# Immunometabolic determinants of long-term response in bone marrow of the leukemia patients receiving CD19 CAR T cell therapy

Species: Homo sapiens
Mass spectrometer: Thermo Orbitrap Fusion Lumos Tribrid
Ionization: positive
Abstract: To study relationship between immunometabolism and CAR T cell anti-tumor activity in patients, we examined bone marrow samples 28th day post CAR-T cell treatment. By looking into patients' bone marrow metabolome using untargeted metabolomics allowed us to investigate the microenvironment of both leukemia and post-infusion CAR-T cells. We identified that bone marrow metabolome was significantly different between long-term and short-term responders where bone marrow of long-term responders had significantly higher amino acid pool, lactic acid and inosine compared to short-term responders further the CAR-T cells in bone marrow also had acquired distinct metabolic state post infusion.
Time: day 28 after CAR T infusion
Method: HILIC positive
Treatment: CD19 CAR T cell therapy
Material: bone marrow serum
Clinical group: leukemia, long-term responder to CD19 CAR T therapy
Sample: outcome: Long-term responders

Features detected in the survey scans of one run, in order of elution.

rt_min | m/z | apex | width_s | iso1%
7.05 | 112.062 | 1.6e5 | 9 | -
7.06 | 179.079 | 1.1e6 | 5 | 6
7.06 | 160.901 | 5.1e5 | 11 | -
7.07 | 377.166 | 2.2e5 | 18 | 29
7.07 | 308.280 | 1.9e5 | 19 | -
7.08 | 74.096 | 1.4e6 | 17 | 6
7.08 | 124.087 | 6.5e5 | 17 | -
7.08 | 118.123 | 4.5e5 | 10 | -
7.08 | 130.159 | 3.5e5 | 20 | -
7.08 | 97.076 | 2.8e5 | 18 | -
7.08 | 158.067 | 1.5e5 | 9 | -
7.09 | 199.001 | 1.7e6 | 17 | 7
7.09 | 140.002 | 1.4e6 | 9 | -
7.09 | 99.055 | 8.4e5 | 7 | -
7.09 | 230.125 | 3.2e5 | 4 | -
7.09 | 221.956 | 2.3e5 | 7 | -
7.09 | 144.927 | 2.3e5 | 11 | -
7.09 | 158.154 | 2.0e5 | 16 | -
7.09 | 278.955 | 1.8e5 | 10 | -
7.09 | 313.235 | 1.6e5 | 12 | -
7.10 | 116.082 | 1.1e6 | 5 | -
7.10 | 200.051 | 8.0e5 | 6 | -
7.10 | 187.144 | 2.3e5 | 8 | -
7.10 | 291.253 | 2.1e5 | 21 | -
7.10 | 219.153 | 1.9e5 | 5 | -
7.10 | 219.145 | 1.7e5 | 5 | -
7.11 | 126.136 | 5.5e5 | 9 | -
7.11 | 88.076 | 5.4e5 | 15 | -
7.11 | 104.992 | 4.6e5 | 13 | -
7.11 | 178.881 | 1.8e5 | 13 | -
7.12 | 275.171 | 4.2e5 | 5 | -
7.12 | 204.144 | 2.2e5 | 5 | -
7.12 | 204.104 | 1.9e5 | 5 | -
7.12 | 216.837 | 1.9e5 | 12 | -
7.12 | 202.180 | 1.7e5 | 15 | -
7.12 | 186.995 | 1.6e5 | 10 | -
7.13 | 502.191 | 2.0e5 | 2 | -
7.14 | 218.150 | 1.9e6 | 6 | -
7.14 | 242.079 | 1.3e6 | 5 | 10
7.14 | 178.287 | 3.2e5 | 2 | -
